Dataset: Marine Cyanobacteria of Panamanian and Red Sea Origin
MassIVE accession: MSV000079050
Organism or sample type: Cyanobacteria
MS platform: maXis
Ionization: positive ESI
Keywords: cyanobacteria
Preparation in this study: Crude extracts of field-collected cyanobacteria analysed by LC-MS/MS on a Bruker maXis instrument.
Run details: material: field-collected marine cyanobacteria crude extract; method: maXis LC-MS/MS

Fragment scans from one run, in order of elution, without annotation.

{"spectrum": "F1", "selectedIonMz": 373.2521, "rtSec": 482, "peak_list": [[105.071, 34], [129.054, 34], [131.087, 45], [145.099, 48], [147.115, 36], [159.115, 39], [173.134, 54], [189.129, 38], [197.136, 36], [201.164, 34], [243.210, 40], [267.213, 100], [285.222, 75], [373.247, 58]]}

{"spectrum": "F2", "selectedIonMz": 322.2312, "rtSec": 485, "peak_list": [[119.085, 32], [131.000, 60], [132.007, 35], [149.012, 51], [163.142, 45], [211.205, 38], [217.137, 45], [223.048, 41], [267.166, 39], [277.172, 34], [285.239, 100], [303.186, 74], [303.248, 44], [304.265, 46]]}

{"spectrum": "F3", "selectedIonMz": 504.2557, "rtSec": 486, "peak_list": [[131.050, 1], [135.115, 1], [171.061, 1], [341.093, 1], [352.257, 1], [398.265, 1], [408.248, 1], [426.260, 1], [427.263, 1], [444.229, 3], [445.230, 1], [446.225, 1], [453.240, 1], [504.249, 100]]}

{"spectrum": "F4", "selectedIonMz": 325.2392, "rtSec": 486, "peak_list": [[119.086, 5], [170.112, 6], [197.119, 6], [237.219, 9], [277.220, 4], [279.234, 5], [304.191, 6], [322.722, 6], [323.145, 4], [325.235, 100]]}

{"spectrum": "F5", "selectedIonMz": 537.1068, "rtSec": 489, "peak_list": [[171.089, 15], [357.120, 14], [372.243, 35], [372.744, 14], [373.251, 25], [373.753, 15], [375.252, 100], [376.249, 22], [455.178, 37], [456.179, 22], [457.176, 61], [534.309, 14], [535.103, 63], [535.339, 18]]}

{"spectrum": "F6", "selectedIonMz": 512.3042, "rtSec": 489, "peak_list": [[91.053, 15], [97.066, 16], [119.085, 25], [185.114, 14], [198.092, 13], [275.203, 28], [293.212, 19], [298.104, 13], [317.250, 16], [335.257, 41], [355.129, 14], [413.264, 12], [431.277, 13], [512.299, 100]]}

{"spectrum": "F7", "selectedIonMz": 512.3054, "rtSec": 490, "peak_list": [[109.065, 45], [164.107, 39], [258.186, 43], [276.122, 64], [317.245, 47], [335.256, 90], [348.239, 100], [355.125, 52], [389.229, 43], [397.236, 79], [495.387, 54], [509.279, 39], [510.169, 67], [510.279, 70]]}

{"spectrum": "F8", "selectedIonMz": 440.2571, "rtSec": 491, "peak_list": [[121.063, 11], [148.075, 12], [149.064, 15], [165.088, 20], [166.083, 10], [184.054, 11], [185.035, 52], [202.061, 26], [372.258, 12], [408.230, 100], [409.234, 31], [410.225, 30], [438.286, 10], [440.251, 28]]}

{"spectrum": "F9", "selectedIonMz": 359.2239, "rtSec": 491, "peak_list": [[95.083, 81], [135.113, 100], [145.101, 61], [175.146, 70], [185.130, 89], [227.141, 83], [244.114, 63], [263.233, 71], [321.235, 62], [322.250, 96], [340.358, 74], [343.264, 61], [343.658, 76], [350.263, 61]]}

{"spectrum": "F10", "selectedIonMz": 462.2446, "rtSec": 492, "peak_list": [[51.902, 74], [164.997, 99], [165.129, 51], [200.126, 83], [205.094, 88], [224.156, 94], [242.058, 79], [265.139, 49], [341.174, 83], [360.249, 84], [427.280, 100], [431.712, 55], [460.260, 97]]}

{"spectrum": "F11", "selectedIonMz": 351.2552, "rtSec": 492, "peak_list": [[75.032, 50], [107.055, 59], [131.002, 69], [135.083, 49], [200.109, 50], [230.132, 59], [234.026, 50], [243.212, 100], [261.222, 63], [287.120, 48], [291.198, 55], [292.207, 60], [311.211, 70], [349.176, 86]]}

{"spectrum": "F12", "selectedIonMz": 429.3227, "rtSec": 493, "peak_list": [[105.072, 8], [157.082, 7], [159.121, 8], [183.112, 6], [188.151, 9], [263.069, 9], [293.181, 8], [311.186, 11], [329.241, 6], [345.234, 5], [412.308, 7], [427.284, 11], [427.356, 11], [429.319, 100]]}

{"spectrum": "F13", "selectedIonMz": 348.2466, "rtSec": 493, "peak_list": [[109.101, 51], [112.025, 34], [131.089, 34], [135.114, 37], [208.116, 35], [219.210, 47], [237.221, 100], [261.169, 51], [311.189, 56], [311.252, 33], [312.184, 53], [315.171, 32], [329.271, 53], [346.252, 32]]}

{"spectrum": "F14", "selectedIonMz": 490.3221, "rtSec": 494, "peak_list": [[119.086, 12], [129.070, 11], [131.085, 10], [135.081, 13], [147.082, 41], [163.076, 29], [174.092, 20], [175.075, 100], [176.080, 20], [192.102, 19], [398.269, 20], [440.277, 13], [458.290, 45], [490.315, 21]]}

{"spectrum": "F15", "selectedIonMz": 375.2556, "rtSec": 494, "peak_list": [[133.106, 80], [143.088, 97], [150.138, 56], [174.994, 82], [175.146, 68], [267.208, 72], [285.217, 57], [286.154, 100], [293.179, 56], [294.187, 70], [307.716, 60], [311.186, 65], [344.271, 57], [373.230, 64]]}

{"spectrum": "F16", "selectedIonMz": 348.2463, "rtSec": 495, "peak_list": [[76.017, 9], [98.976, 12], [131.001, 28], [177.130, 12], [219.210, 16], [223.052, 8], [237.222, 38], [293.176, 32], [311.187, 29], [311.261, 28], [327.747, 9], [329.200, 24], [329.268, 30], [348.243, 100]]}

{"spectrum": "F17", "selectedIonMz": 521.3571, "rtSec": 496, "peak_list": [[194.101, 28], [237.221, 52], [329.273, 28], [356.724, 34], [357.225, 100], [357.729, 48], [358.225, 76], [358.725, 67], [360.238, 27], [383.189, 54], [385.188, 30], [407.151, 35], [440.281, 35], [441.293, 44]]}

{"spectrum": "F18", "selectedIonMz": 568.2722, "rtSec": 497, "peak_list": [[210.114, 16], [294.131, 100], [295.135, 32], [296.135, 10], [297.238, 11], [341.259, 9], [401.277, 9], [468.182, 14], [470.187, 11], [565.367, 44], [565.436, 13], [566.278, 11], [566.370, 33], [568.267, 14]]}

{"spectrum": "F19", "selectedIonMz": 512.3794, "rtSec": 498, "peak_list": [[112.028, 10], [131.003, 8], [216.102, 8], [223.051, 11], [230.137, 12], [275.195, 10], [293.178, 22], [311.185, 17], [348.242, 100], [348.745, 48], [349.244, 21], [349.744, 8], [397.234, 8], [431.275, 8]]}

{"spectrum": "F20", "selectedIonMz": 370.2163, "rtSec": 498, "peak_list": [[149.014, 6], [155.135, 6], [182.114, 8], [221.154, 13], [256.294, 7], [263.166, 6], [293.178, 8], [311.190, 9], [327.988, 7], [329.187, 8], [348.246, 34], [348.745, 18], [368.422, 7], [370.211, 100]]}

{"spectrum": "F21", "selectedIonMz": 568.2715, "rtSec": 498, "peak_list": [[199.092, 7], [222.077, 8], [265.126, 8], [273.207, 7], [293.178, 8], [294.131, 100], [295.132, 21], [355.217, 8], [405.260, 10], [468.175, 14], [470.182, 8], [565.370, 31], [566.286, 16], [566.371, 27]]}

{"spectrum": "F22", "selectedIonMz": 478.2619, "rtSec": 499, "peak_list": [[105.071, 7], [205.068, 12], [246.148, 7], [265.087, 8], [293.181, 9], [337.164, 11], [341.241, 7], [397.300, 8], [399.256, 8], [418.227, 13], [419.236, 10], [475.267, 9], [476.323, 10], [478.258, 100]]}

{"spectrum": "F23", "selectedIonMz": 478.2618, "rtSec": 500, "peak_list": [[97.065, 5], [105.069, 7], [183.086, 12], [183.114, 8], [197.144, 7], [205.071, 9], [206.076, 5], [260.210, 5], [265.092, 7], [284.146, 5], [311.189, 8], [418.234, 10], [419.245, 5], [478.256, 100]]}

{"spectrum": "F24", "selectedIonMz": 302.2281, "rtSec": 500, "peak_list": [[100.110, 2], [102.090, 8], [109.101, 2], [123.048, 3], [124.119, 3], [143.104, 3], [157.099, 5], [173.131, 2], [193.157, 3], [215.179, 3], [218.168, 3], [218.195, 2], [300.261, 3], [302.225, 100]]}

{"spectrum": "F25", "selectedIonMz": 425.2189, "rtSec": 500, "peak_list": [[137.102, 8], [173.135, 11], [174.089, 6], [303.217, 6], [343.217, 11], [345.231, 10], [367.210, 9], [422.289, 6], [423.315, 13], [425.215, 100]]}

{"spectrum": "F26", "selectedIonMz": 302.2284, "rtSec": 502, "peak_list": [[95.087, 4], [102.091, 11], [107.084, 8], [109.102, 7], [119.090, 5], [121.100, 10], [129.069, 5], [182.187, 5], [196.118, 7], [212.235, 6], [218.167, 6], [220.162, 5], [300.260, 6], [302.225, 100]]}

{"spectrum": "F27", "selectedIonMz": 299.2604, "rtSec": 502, "peak_list": [[54.026, 26], [95.088, 21], [102.103, 34], [142.084, 24], [183.138, 26], [213.167, 27], [221.224, 24], [245.224, 21], [263.242, 20], [281.251, 22], [282.251, 20], [297.111, 18], [297.238, 43], [299.259, 100]]}

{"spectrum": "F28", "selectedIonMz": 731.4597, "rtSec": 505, "peak_list": [[293.179, 17], [311.189, 29], [321.242, 37], [322.242, 16], [329.205, 27], [347.230, 13], [351.251, 100], [352.261, 26], [401.170, 24], [401.264, 16], [403.164, 31], [405.258, 25], [407.246, 23], [731.452, 15]]}

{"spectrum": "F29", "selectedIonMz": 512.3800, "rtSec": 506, "peak_list": [[112.028, 13], [121.064, 13], [216.102, 13], [223.050, 15], [230.135, 31], [237.219, 8], [293.180, 18], [298.106, 10], [311.190, 31], [312.190, 9], [329.200, 8], [348.243, 100], [348.743, 48], [512.376, 14]]}

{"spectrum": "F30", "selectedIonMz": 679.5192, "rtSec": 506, "peak_list": [[230.136, 5], [293.179, 2], [311.192, 3], [329.200, 2], [348.244, 16], [348.745, 8], [349.174, 1], [349.246, 2], [351.253, 100], [352.256, 19], [353.258, 2], [512.374, 13], [512.876, 11], [513.374, 5]]}

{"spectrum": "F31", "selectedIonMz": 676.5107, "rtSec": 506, "peak_list": [[230.135, 4], [348.244, 25], [348.745, 10], [349.179, 1], [349.245, 2], [351.253, 100], [352.255, 12], [353.254, 1], [385.228, 1], [512.375, 20], [512.876, 10], [513.377, 5], [513.881, 1]]}

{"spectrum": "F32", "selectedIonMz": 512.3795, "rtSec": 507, "peak_list": [[96.044, 12], [112.028, 20], [121.065, 33], [131.003, 21], [198.092, 12], [216.103, 32], [230.135, 28], [293.179, 24], [298.106, 51], [311.191, 39], [312.193, 12], [329.199, 23], [348.242, 100], [348.742, 63]]}

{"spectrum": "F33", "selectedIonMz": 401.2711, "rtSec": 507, "peak_list": [[105.068, 12], [129.016, 20], [157.011, 15], [171.116, 18], [185.082, 12], [211.149, 14], [259.159, 20], [273.098, 12], [293.228, 22], [311.236, 20], [312.247, 12], [321.239, 19], [399.308, 31], [401.265, 100]]}

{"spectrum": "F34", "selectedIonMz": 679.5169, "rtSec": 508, "peak_list": [[193.117, 3], [230.136, 5], [293.181, 4], [311.189, 5], [348.243, 16], [348.746, 9], [349.181, 2], [349.244, 4], [351.252, 100], [352.256, 17], [353.256, 3], [512.374, 16], [512.874, 10], [513.373, 7]]}

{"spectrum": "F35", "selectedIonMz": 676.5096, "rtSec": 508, "peak_list": [[230.135, 5], [311.190, 2], [345.237, 3], [348.242, 25], [348.744, 9], [349.177, 2], [349.246, 3], [351.252, 100], [352.253, 13], [367.212, 2], [512.375, 20], [512.875, 18], [513.376, 8], [513.877, 2]]}

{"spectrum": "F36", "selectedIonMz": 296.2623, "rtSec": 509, "peak_list": [[95.088, 5], [142.084, 19], [143.090, 6], [144.088, 4], [178.164, 6], [194.107, 6], [223.176, 11], [224.171, 4], [238.121, 8], [253.249, 9], [296.259, 100]]}

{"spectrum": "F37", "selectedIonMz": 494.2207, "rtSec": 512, "peak_list": [[103.054, 10], [105.071, 8], [107.083, 8], [131.049, 54], [132.052, 9], [156.102, 40], [161.060, 8], [207.063, 8], [209.080, 7], [286.144, 22], [308.124, 12], [425.280, 8], [492.324, 6], [494.215, 100]]}

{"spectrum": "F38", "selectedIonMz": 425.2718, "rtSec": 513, "peak_list": [[104.037, 2], [131.001, 5], [161.133, 4], [176.052, 2], [207.061, 3], [213.158, 3], [231.069, 2], [235.135, 2], [254.220, 2], [293.193, 2], [365.190, 4], [422.251, 3], [422.759, 4], [425.267, 100]]}

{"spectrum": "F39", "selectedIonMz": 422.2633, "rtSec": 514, "peak_list": [[117.071, 27], [129.020, 25], [129.066, 27], [140.096, 24], [173.124, 26], [201.126, 27], [213.162, 31], [215.180, 29], [221.120, 37], [281.143, 35], [321.240, 38], [322.308, 31], [365.248, 23], [422.262, 100]]}

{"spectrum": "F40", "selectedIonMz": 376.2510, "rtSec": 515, "peak_list": [[143.086, 5], [187.153, 4], [189.164, 4], [215.176, 3], [221.120, 8], [231.175, 3], [269.228, 4], [287.157, 3], [287.236, 13], [314.251, 3], [316.221, 4], [361.278, 6], [374.249, 4], [376.247, 100]]}

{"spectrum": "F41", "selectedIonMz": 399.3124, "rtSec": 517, "peak_list": [[117.073, 46], [129.072, 45], [131.086, 79], [145.103, 41], [155.091, 41], [157.101, 47], [167.101, 48], [171.114, 41], [255.180, 43], [281.175, 45], [293.229, 58], [311.239, 100], [397.250, 67], [399.312, 46]]}

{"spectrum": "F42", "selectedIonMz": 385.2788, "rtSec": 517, "peak_list": [[95.081, 32], [117.066, 37], [121.106, 29], [133.102, 29], [155.096, 32], [167.105, 31], [173.139, 35], [176.104, 32], [212.132, 32], [227.135, 49], [251.207, 27], [276.131, 38], [383.220, 29], [385.273, 100]]}

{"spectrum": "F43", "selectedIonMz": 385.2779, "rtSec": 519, "peak_list": [[83.895, 47], [121.101, 80], [129.081, 50], [145.098, 46], [149.095, 69], [150.104, 48], [194.117, 100], [212.128, 73], [221.122, 58], [248.036, 48], [276.121, 52], [283.197, 45], [314.966, 48], [367.186, 49]]}

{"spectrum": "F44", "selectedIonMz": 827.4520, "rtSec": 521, "peak_list": [[221.121, 10], [281.143, 5], [365.194, 12], [367.196, 10], [422.260, 12], [422.757, 12], [425.215, 100], [425.263, 23], [426.220, 30], [426.264, 17], [427.220, 6], [427.279, 5], [623.397, 6], [624.406, 7]]}

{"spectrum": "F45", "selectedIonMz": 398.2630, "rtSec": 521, "peak_list": [[131.086, 54], [145.052, 37], [145.102, 66], [201.109, 84], [201.167, 56], [203.177, 46], [209.118, 100], [287.237, 79], [293.227, 44], [302.205, 42], [343.194, 40], [379.286, 43], [396.241, 50], [396.297, 35]]}

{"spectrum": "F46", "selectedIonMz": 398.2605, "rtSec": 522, "peak_list": [[121.103, 36], [123.077, 21], [203.181, 55], [209.117, 24], [213.167, 31], [239.184, 21], [240.073, 25], [269.224, 22], [287.235, 46], [288.241, 30], [302.206, 40], [343.190, 30], [396.253, 25], [398.258, 100]]}

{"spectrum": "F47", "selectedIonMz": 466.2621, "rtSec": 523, "peak_list": [[104.999, 4], [131.088, 6], [135.117, 6], [141.076, 9], [183.091, 11], [205.070, 15], [206.082, 6], [253.776, 4], [265.094, 10], [343.196, 11], [406.232, 16], [407.232, 5], [463.243, 5], [466.256, 100]]}

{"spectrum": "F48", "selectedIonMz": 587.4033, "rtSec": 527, "peak_list": [[172.098, 9], [209.119, 22], [218.123, 15], [227.953, 10], [343.198, 25], [346.237, 9], [398.256, 100], [398.757, 36], [399.260, 25], [400.266, 12], [400.751, 9], [505.202, 11], [570.449, 18], [585.372, 15]]}

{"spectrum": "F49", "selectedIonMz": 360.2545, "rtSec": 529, "peak_list": [[105.071, 10], [109.099, 10], [131.084, 8], [149.131, 9], [170.912, 7], [190.098, 8], [203.179, 10], [209.117, 22], [234.162, 22], [245.224, 12], [270.235, 8], [275.159, 16], [343.189, 14], [360.251, 100]]}

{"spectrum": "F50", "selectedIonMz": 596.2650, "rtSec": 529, "peak_list": [[143.071, 8], [211.151, 9], [234.110, 40], [235.115, 10], [252.128, 10], [322.126, 100], [323.128, 27], [324.130, 9], [435.203, 12], [453.309, 9], [464.259, 10], [498.180, 18], [503.249, 15], [504.251, 18]]}

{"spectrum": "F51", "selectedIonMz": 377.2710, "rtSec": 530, "peak_list": [[95.086, 8], [105.069, 10], [117.068, 8], [121.101, 9], [131.089, 11], [133.102, 27], [147.120, 8], [177.163, 10], [185.133, 22], [189.163, 14], [199.154, 11], [269.223, 17], [287.237, 29], [377.266, 100]]}

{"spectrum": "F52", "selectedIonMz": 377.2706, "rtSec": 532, "peak_list": [[69.968, 8], [131.087, 11], [143.085, 7], [224.043, 8], [259.243, 7], [269.222, 9], [270.227, 13], [281.941, 8], [287.237, 13], [302.122, 8], [317.212, 8], [362.348, 10], [375.248, 9], [377.267, 100]]}

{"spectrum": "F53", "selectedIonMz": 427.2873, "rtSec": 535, "peak_list": [[143.075, 4], [177.164, 11], [178.082, 6], [183.090, 7], [194.121, 5], [213.176, 7], [264.193, 7], [276.202, 7], [326.267, 9], [342.186, 6], [351.244, 7], [425.218, 14], [425.259, 7], [427.281, 100]]}

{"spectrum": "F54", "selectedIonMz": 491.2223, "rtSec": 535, "peak_list": [[113.096, 8], [149.143, 5], [253.209, 5], [295.186, 5], [327.256, 7], [351.248, 9], [352.245, 5], [367.246, 100], [368.248, 28], [369.263, 6], [409.294, 72], [410.294, 18], [489.221, 16], [489.361, 6]]}

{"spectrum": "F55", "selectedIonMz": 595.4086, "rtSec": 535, "peak_list": [[149.099, 13], [234.109, 19], [252.123, 10], [293.106, 11], [306.201, 10], [317.179, 63], [318.179, 13], [322.125, 100], [323.131, 18], [335.190, 28], [336.195, 13], [550.994, 10], [592.995, 19], [593.355, 14]]}

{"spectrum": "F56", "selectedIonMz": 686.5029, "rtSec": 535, "peak_list": [[277.210, 9], [319.220, 7], [341.186, 8], [343.224, 11], [344.227, 10], [348.252, 17], [353.244, 11], [387.261, 9], [477.268, 8], [570.380, 11], [572.393, 14], [573.397, 8], [684.482, 49], [686.494, 100]]}

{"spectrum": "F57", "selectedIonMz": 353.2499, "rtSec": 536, "peak_list": [[142.155, 34], [151.141, 33], [161.142, 50], [165.166, 56], [207.133, 37], [224.120, 36], [263.232, 100], [291.195, 44], [295.202, 58], [331.305, 55], [332.219, 36], [337.282, 36], [351.170, 37], [351.249, 70]]}

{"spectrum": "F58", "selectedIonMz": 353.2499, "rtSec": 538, "peak_list": [[156.046, 3], [163.150, 2], [175.147, 2], [179.176, 2], [210.131, 2], [245.227, 3], [295.203, 2], [317.173, 2], [318.180, 2], [335.288, 2], [336.299, 2], [350.732, 2], [351.258, 7], [353.245, 100]]}

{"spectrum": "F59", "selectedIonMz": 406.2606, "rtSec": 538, "peak_list": [[95.086, 4], [133.097, 7], [145.099, 8], [149.023, 10], [159.110, 4], [175.149, 6], [203.143, 8], [227.056, 5], [309.243, 5], [313.255, 15], [314.250, 9], [387.281, 7], [403.274, 6], [406.255, 100]]}

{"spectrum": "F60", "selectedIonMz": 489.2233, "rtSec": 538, "peak_list": [[50.929, 3], [102.126, 3], [235.205, 4], [317.186, 4], [327.254, 8], [333.204, 4], [367.246, 100], [368.244, 23], [369.252, 5], [375.252, 4], [409.173, 4], [409.291, 76], [410.295, 16], [487.304, 6]]}
